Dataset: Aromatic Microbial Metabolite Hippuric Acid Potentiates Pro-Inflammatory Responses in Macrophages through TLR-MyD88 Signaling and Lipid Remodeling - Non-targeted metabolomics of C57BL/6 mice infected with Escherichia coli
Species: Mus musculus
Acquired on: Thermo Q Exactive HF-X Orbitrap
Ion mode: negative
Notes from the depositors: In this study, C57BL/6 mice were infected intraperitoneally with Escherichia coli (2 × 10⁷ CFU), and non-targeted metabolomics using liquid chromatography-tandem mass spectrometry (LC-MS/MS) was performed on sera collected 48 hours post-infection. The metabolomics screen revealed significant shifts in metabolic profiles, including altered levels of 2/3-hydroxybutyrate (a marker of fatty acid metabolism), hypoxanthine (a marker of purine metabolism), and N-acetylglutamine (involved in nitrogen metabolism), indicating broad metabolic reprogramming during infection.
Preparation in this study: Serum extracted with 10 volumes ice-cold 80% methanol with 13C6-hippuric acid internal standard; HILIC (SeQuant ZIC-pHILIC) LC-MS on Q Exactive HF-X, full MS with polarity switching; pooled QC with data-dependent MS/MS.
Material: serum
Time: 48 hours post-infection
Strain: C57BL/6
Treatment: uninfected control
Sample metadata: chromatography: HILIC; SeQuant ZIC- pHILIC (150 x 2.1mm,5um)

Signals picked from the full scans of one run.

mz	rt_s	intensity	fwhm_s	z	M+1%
205.9605	576	1.1e6	12	-	-
75.0087	576	7.7e5	41	-	-
111.0087	576	6.4e5	10	-	-
511.8845	576	5.5e5	9	3	67
207.9560	576	3.9e5	12	-	-
383.9123	576	2.5e5	8	-	-
73.0295	577	2.2e6	6	-	-
346.1022	577	9.1e5	8	1	8
363.0460	577	5.3e5	11	-	-
446.1185	577	4.5e5	8	-	-
368.0842	577	3.8e5	9	-	-
227.2018	577	3.4e5	128	-	-
329.1081	577	3.2e5	10	-	-
132.0333	577	2.4e5	9	-	-
383.6614	577	2.3e5	12	-	-
93.0346	578	3.8e6	46	-	-
138.0196	578	3.3e6	18	-	-
203.0675	578	1.9e6	9	1	7
101.0608	578	1.3e6	8	-	-
185.0568	578	7.0e5	9	-	-
175.0855	578	2.9e5	9	-	-
307.1261	578	2.8e5	10	-	-
256.0941	578	2.8e5	8	-	-
365.0413	578	2.4e5	10	-	-
349.1844	579	1.3e6	8	1	12
371.1662	579	8.0e5	9	1	13
296.0864	579	5.0e5	8	-	-
157.0618	579	2.8e5	9	-	-
385.1767	579	2.5e5	9	-	-
174.9567	580	2.5e6	21	-	-
229.0119	580	1.3e6	9	1	7
196.0704	580	6.3e5	12	-	-
303.1311	580	4.4e5	9	1	14
256.0706	580	2.8e5	11	-	-
73.0295	581	3.2e6	6	1	3
91.0221	581	2.3e6	10	1	3
99.0088	581	2.0e6	8	1	4
193.0353	581	8.0e5	4	-	-
170.9972	581	5.9e5	11	-	-
168.9908	582	2.4e6	5	-	-
